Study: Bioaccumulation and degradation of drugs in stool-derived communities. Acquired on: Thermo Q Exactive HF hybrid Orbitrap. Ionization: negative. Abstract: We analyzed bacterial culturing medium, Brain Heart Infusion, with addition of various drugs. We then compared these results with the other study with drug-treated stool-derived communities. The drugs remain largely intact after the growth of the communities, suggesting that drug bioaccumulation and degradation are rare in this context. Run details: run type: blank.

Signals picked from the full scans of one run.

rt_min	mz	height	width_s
0.42	205.0290	2.5e5	3
0.42	271.0825	2.5e5	2
0.42	329.1973	2.5e5	2
0.42	291.0076	2.4e5	5
0.42	137.0600	2.4e5	2
0.42	385.1870	2.4e5	3
0.42	95.0493	2.4e5	1
0.42	435.2243	2.3e5	2
0.42	431.1931	2.3e5	3
0.42	407.1930	2.2e5	4
0.42	433.1720	2.1e5	2
0.42	167.0707	2.0e5	2
0.42	371.2442	1.9e5	2
0.42	333.1923	1.9e5	2
0.42	226.9946	1.9e5	6
0.42	389.1457	1.8e5	3
0.42	301.0117	1.8e5	4
0.42	333.0183	1.8e5	5
0.42	271.0213	1.7e5	5
0.42	303.1814	1.7e5	2
0.42	345.1922	1.7e5	2
0.42	157.0865	1.7e5	2
0.42	417.2502	1.7e5	3
0.42	245.0666	1.7e5	2
0.42	463.2191	1.6e5	3
0.42	433.2450	1.6e5	2
0.42	315.0275	1.6e5	4
0.42	389.2189	1.6e5	3
0.42	111.0080	1.6e5	2
0.42	415.1611	1.6e5	3
0.42	188.9973	1.6e5	3
0.42	445.2447	1.5e5	4
0.42	447.1876	1.5e5	4
0.42	331.0227	1.5e5	5
0.42	219.0087	1.5e5	4
0.42	449.2397	1.5e5	3
0.42	341.1242	1.4e5	3
0.42	421.2087	1.4e5	2
0.42	375.1300	1.4e5	3
0.42	443.2292	1.4e5	3
0.42	277.1294	1.4e5	2
0.42	269.0057	1.4e5	4
0.42	313.0318	1.3e5	4
0.42	224.9991	1.3e5	6
0.42	443.1928	1.3e5	3
0.42	281.0258	1.3e5	3
0.42	321.0180	1.2e5	6
0.42	251.0151	1.1e5	5
0.42	349.0130	1.1e5	5
0.42	173.0226	1.1e5	6
0.42	347.0339	1.0e5	4
0.42	217.0130	1.0e5	4
0.42	397.0307	9.9e4	6
0.42	351.0089	9.8e4	6
0.42	155.1071	2.7e5	2
0.42	275.1502	2.4e5	9
0.42	325.1845	2.4e5	4
0.42	239.0148	2.2e5	4
0.42	165.0189	2.1e5	2
0.42	207.0086	2.1e5	3
0.42	289.0933	1.9e5	3
0.42	299.0164	1.9e5	3
0.42	236.9994	1.7e5	4
0.42	379.1622	1.6e5	2
0.42	331.1030	1.6e5	2
0.42	319.1037	1.6e5	3
0.42	371.1345	1.5e5	2
0.42	339.2001	1.5e5	3
0.42	221.0241	1.4e5	4
0.42	204.9926	1.4e5	3
0.42	267.0101	1.3e5	1
0.42	205.0714	1.3e5	4
0.42	291.1452	1.2e5	4
0.43	225.0165	8.7e4	5
0.43	465.2344	8.3e4	3
0.45	219.0872	1.4e5	6
0.45	364.1252	9.2e4	3
0.45	90.9868	8.2e4	16
0.45	394.1719	4.8e4	2
0.45	197.8075	2.3e5	3
0.45	207.9183	2.2e5	3
0.45	113.0235	2.0e5	6
0.45	173.9256	1.9e5	6
0.45	180.8991	1.8e5	2
0.45	259.8163	1.2e5	3
0.45	199.8046	1.1e5	3
0.45	408.1512	7.5e4	2
0.45	323.0904	7.4e4	6
0.45	91.0192	7.3e4	7
0.45	378.1405	6.9e4	2
0.45	131.9436	6.2e4	2
0.45	89.0043	6.0e4	3
0.45	396.1514	5.7e4	2
0.45	392.1561	5.6e4	3
0.45	363.8764	5.0e4	4
0.46	195.8104	2.2e5	3
0.46	214.8797	2.1e5	3
0.46	248.9218	1.6e5	3
0.46	146.9652	8.5e4	2
0.46	276.0176	8.3e4	4
0.46	253.0848	8.3e4	5
0.46	82.9532	7.3e4	12
0.46	182.8961	6.3e4	4
0.47	240.9108	2.7e5	5
0.47	159.1020	2.3e5	3
0.47	117.9278	1.4e5	3
0.47	221.9026	8.6e4	8
0.47	352.1250	7.9e4	3
0.47	132.0295	6.0e4	11
0.47	160.9348	5.8e4	3
0.47	257.9837	5.5e4	2
0.47	109.0287	5.3e4	3
0.48	140.9854	2.7e5	4
0.48	316.9966	2.2e5	2
0.48	165.0551	1.8e5	2
0.48	149.0023	1.1e5	6
0.48	139.0142	7.7e4	17
0.48	104.0246	7.3e4	12
0.48	239.0538	7.2e4	2
0.48	279.0082	5.9e4	9
0.48	325.1061	5.5e4	2
0.48	221.0816	4.2e4	3
0.48	181.0865	2.2e5	2
0.48	111.0192	2.1e5	125
0.48	148.0430	1.8e5	41
0.48	197.0450	1.2e5	2
0.48	109.0651	1.2e5	2
0.48	165.0744	9.8e4	9
0.48	336.1302	7.9e4	3
0.48	369.0357	7.6e4	10
0.48	144.0447	7.2e4	9
0.48	187.0183	6.7e4	12
0.48	114.0552	6.5e4	11
0.48	210.9996	6.3e4	68
0.48	110.9749	5.8e4	5
0.48	269.0223	5.3e4	2
0.48	225.0615	4.7e4	3
0.48	302.1328	4.4e4	5
0.49	205.0089	1.1e5	9
0.49	123.0807	1.0e5	3
0.49	258.1428	7.6e4	4
0.49	155.0119	7.4e4	11
0.49	257.1243	7.3e4	3
0.49	343.2491	7.0e4	2
0.49	367.0401	6.6e4	3
0.49	195.0660	5.5e4	2
0.49	130.1140	5.1e4	3
0.49	272.1224	4.5e4	2
0.50	302.9811	1.4e5	2
0.50	95.0493	1.3e5	3
0.50	111.0080	7.3e4	8
0.50	193.0501	6.6e4	3
0.50	401.0592	4.9e4	2
0.50	311.1137	4.4e4	3
0.50	111.0807	2.0e5	4
0.50	343.1015	1.1e5	2
0.50	315.2178	1.1e5	2
0.50	128.0425	9.9e4	3
0.50	272.9707	9.6e4	2
0.50	308.9984	6.7e4	75
0.50	317.0233	6.2e4	20
0.50	136.8622	5.9e4	4
0.50	387.0912	4.6e4	2
0.51	155.0344	2.2e5	2
0.51	299.9191	2.0e5	18
0.51	157.0864	2.0e5	4
0.51	125.0236	1.3e5	5
0.51	175.0242	9.3e4	2
0.52	301.2022	1.6e5	3
0.52	401.1067	8.4e4	4
0.52	233.9300	8.1e4	19
0.52	279.1087	5.0e4	7
0.52	325.1292	4.9e4	3
0.53	283.0819	9.9e4	3
0.53	297.1530	5.2e4	2
0.53	335.1715	4.5e4	5
0.53	145.9229	4.2e4	6
0.53	217.0715	2.0e5	6
0.53	329.0858	1.4e5	3
0.53	256.1125	1.3e5	2
0.53	303.9891	1.1e5	3
0.53	373.9951	9.5e4	2
0.53	216.9802	9.3e4	3
0.53	389.1448	9.0e4	5
0.53	341.0046	8.2e4	13
0.53	222.9833	7.4e4	6
0.53	403.1224	7.4e4	4
0.53	118.9917	7.3e4	13
0.53	373.0109	6.7e4	9
0.53	135.0055	6.7e4	6
0.53	373.1123	6.5e4	4
0.53	231.1598	6.2e4	3
0.53	415.0214	5.4e4	15
0.53	377.1452	5.4e4	5
0.53	401.0420	5.4e4	11
0.53	335.0143	5.0e4	9
0.54	332.9916	2.5e5	3
0.54	229.0716	2.4e5	7
0.54	241.9888	2.0e5	3
0.54	273.0595	1.6e5	2
0.54	299.9944	1.6e5	3
0.54	375.1297	1.4e5	2
0.54	261.1345	1.4e5	6
0.54	204.9720	1.3e5	3
0.54	372.0511	9.9e4	2
0.54	255.0486	9.0e4	4
0.54	184.0657	9.0e4	2
0.54	447.1866	8.8e4	3
0.54	415.2011	8.7e4	3
0.54	221.0664	8.4e4	7
0.54	445.1705	7.8e4	8
0.54	284.9389	7.0e4	2
0.54	315.0173	7.0e4	2
0.54	229.1555	5.8e4	20
0.54	387.1281	5.7e4	4
0.54	433.0478	5.1e4	7
0.55	241.9523	9.0e4	2
0.55	301.0542	8.9e4	3
0.55	193.0089	8.9e4	31
0.55	141.0162	8.5e4	6
0.55	267.0875	7.0e4	10
0.55	192.0662	6.7e4	8
0.55	244.1270	6.1e4	4
0.55	285.0000	5.5e4	17
0.55	109.0399	5.2e4	9
0.55	343.0216	4.4e4	2
0.55	336.9933	3.8e4	6
0.55	85.0286	2.7e5	3
0.55	259.1551	2.4e5	3
0.55	259.0825	2.1e5	6
0.55	273.0069	1.6e5	2
0.55	71.0129	1.4e5	5
0.55	171.0109	1.3e5	3
0.55	231.0679	7.0e4	3
0.55	263.0142	6.0e4	9
0.55	265.0107	5.6e4	14
0.55	349.1505	5.3e4	4
0.55	447.0276	4.5e4	6
0.56	203.1285	1.7e5	2
0.56	185.0451	9.5e4	4
0.56	285.0170	6.7e4	13
0.56	244.9855	4.9e4	9
0.56	445.0310	4.6e4	2
0.57	286.9862	1.8e5	4
0.57	186.1130	7.1e4	2
0.57	117.0742	6.1e4	11
0.57	235.0198	5.6e4	13
0.57	192.9324	4.9e4	3
0.57	345.0803	7.7e4	2
0.57	262.0020	5.0e4	9
0.58	257.0667	8.7e4	6
0.58	331.0123	5.2e4	2
0.58	90.9327	5.1e4	12
0.58	96.9688	5.0e4	13
0.58	218.9883	4.7e4	10
0.59	247.1187	2.3e5	5
0.59	323.1158	4.6e4	3
0.59	194.9238	4.3e4	10
0.59	171.0267	3.9e4	2
0.60	318.1242	1.9e5	4
0.60	369.1210	1.6e5	5
0.60	401.0584	1.5e5	3
0.60	115.0756	1.5e5	3
0.60	73.0285	9.5e4	3
0.60	112.9803	7.8e4	6
0.60	190.9931	6.2e4	15
0.60	136.0397	4.3e4	8
0.60	128.0088	4.1e4	3
0.60	102.0188	3.8e4	10
0.60	128.0611	3.7e4	11
0.60	185.9621	3.5e4	2
0.60	298.9432	3.5e4	4
0.60	381.0365	3.3e4	3
0.60	202.9644	2.5e5	3
0.60	308.0988	1.1e5	6
0.60	248.9620	7.7e4	6
0.60	109.0286	4.3e4	3
0.60	429.0364	4.3e4	11
0.60	148.9181	4.0e4	9
0.60	132.9227	3.8e4	4
0.60	361.0117	3.5e4	6
0.60	449.0431	3.5e4	2
0.61	359.0962	1.4e5	5
0.61	125.0236	6.6e4	4
0.61	301.0017	6.0e4	6
0.61	313.0910	4.8e4	4
0.61	153.0299	4.7e4	14
0.61	264.9917	3.8e4	9
0.62	180.8991	2.3e5	11
0.62	140.9852	1.5e5	2
0.62	131.0342	1.3e5	6
0.62	394.1731	8.5e4	5
0.62	182.8961	8.1e4	10
0.62	126.8802	6.1e4	8
0.62	172.0973	5.7e4	14
0.62	437.0232	5.1e4	2
0.62	326.8300	4.6e4	9
0.62	581.5266	3.8e4	5
0.62	189.1128	3.6e4	2
0.62	353.0053	3.4e4	4
0.62	189.0400	3.2e4	2
0.62	190.8789	6.3e4	12
0.62	172.8674	5.4e4	9
0.62	307.0198	4.8e4	7
0.62	146.9048	4.8e4	8
0.62	317.8303	4.3e4	9
0.62	114.9333	3.6e4	3
0.62	165.0221	3.4e4	8
0.63	340.8357	1.2e5	10
0.63	345.0279	5.1e4	5
0.63	326.9033	3.4e4	6
0.63	98.9383	3.1e4	2
0.63	301.0929	2.7e4	2
0.64	276.0177	7.3e4	11
0.64	190.9763	6.6e4	21
0.64	285.9087	6.1e4	13
0.64	339.8383	5.7e4	11
0.64	146.9705	5.2e4	11
0.64	376.8124	4.0e4	7
0.64	128.8773	3.5e4	2
0.64	201.1241	3.5e4	3
0.64	105.0171	2.7e4	4
0.64	137.0349	8.3e4	20
0.64	170.8703	7.1e4	10
0.64	338.8597	4.2e4	6
0.64	397.0130	3.1e4	3
0.64	112.0395	2.9e4	3
0.64	260.1219	2.5e4	3
0.65	191.0557	9.3e4	5
0.65	194.9051	4.4e4	10
0.65	276.9653	3.7e4	3
0.65	388.8412	3.5e4	3
0.65	185.0025	3.5e4	3
0.65	356.9998	3.3e4	5
0.65	296.9987	3.1e4	2
0.65	384.8458	3.1e4	5
0.66	138.9061	4.8e4	8
0.66	234.9465	4.9e4	2
0.66	155.0344	3.7e4	4
0.66	162.0165	3.1e4	3
0.67	244.9754	1.6e5	3
0.67	163.9282	1.5e5	6
0.67	239.9030	8.4e4	11
0.67	101.0599	7.7e4	3
0.67	103.9193	5.7e4	15
0.67	315.8334	5.4e4	11
0.67	211.0609	4.4e4	5
0.67	104.0426	4.2e4	2
0.67	375.0276	4.0e4	6
0.67	79.9564	3.9e4	2
0.67	123.0079	3.9e4	9
0.67	389.0058	3.8e4	2
0.67	195.9055	3.8e4	2
0.68	216.8768	2.7e5	5
0.68	248.9218	1.6e5	8
0.68	411.0464	3.2e4	5
0.68	258.9159	2.2e5	11
0.68	386.8414	2.0e5	10
0.68	197.8894	1.5e5	6
0.68	224.9085	1.4e5	6
0.68	136.9090	1.2e5	11
0.68	109.0099	5.6e4	11
0.68	145.9229	4.3e4	6
0.68	129.9750	4.0e4	6
0.68	161.0024	3.6e4	4
0.68	293.0250	3.1e4	6
0.69	168.8864	1.1e5	5
0.69	339.0209	1.0e5	4
0.69	275.9062	7.5e4	6
0.69	307.8561	6.2e4	12
0.69	278.0681	5.3e4	5
0.69	233.9704	5.3e4	9
0.69	335.8911	5.3e4	8
0.69	353.8490	4.5e4	3
0.69	170.8835	4.4e4	2
0.69	325.0112	3.8e4	3
0.69	366.8572	3.7e4	5
0.69	92.9191	3.0e4	5
0.69	380.0239	3.0e4	3
0.69	292.8964	8.7e4	4
0.69	212.8845	5.7e4	4
0.69	153.8993	5.7e4	5
0.69	138.9869	4.6e4	9
0.69	248.8871	4.4e4	8
0.69	225.0378	3.7e4	4
0.69	122.8934	3.7e4	4
0.69	365.0071	3.4e4	3
0.70	302.9812	1.4e5	3
0.70	85.0286	1.2e5	3
0.70	334.8635	5.1e4	11
0.70	261.0778	4.0e4	5
0.70	297.0171	2.5e4	5
0.70	111.0079	2.5e5	4
0.70	265.8774	1.4e5	6
0.70	191.8546	1.2e5	6
0.70	158.0533	1.1e5	5
0.70	145.9410	8.7e4	22
0.70	197.9628	8.6e4	7
0.70	143.8644	8.4e4	6
0.70	238.8581	7.0e4	11
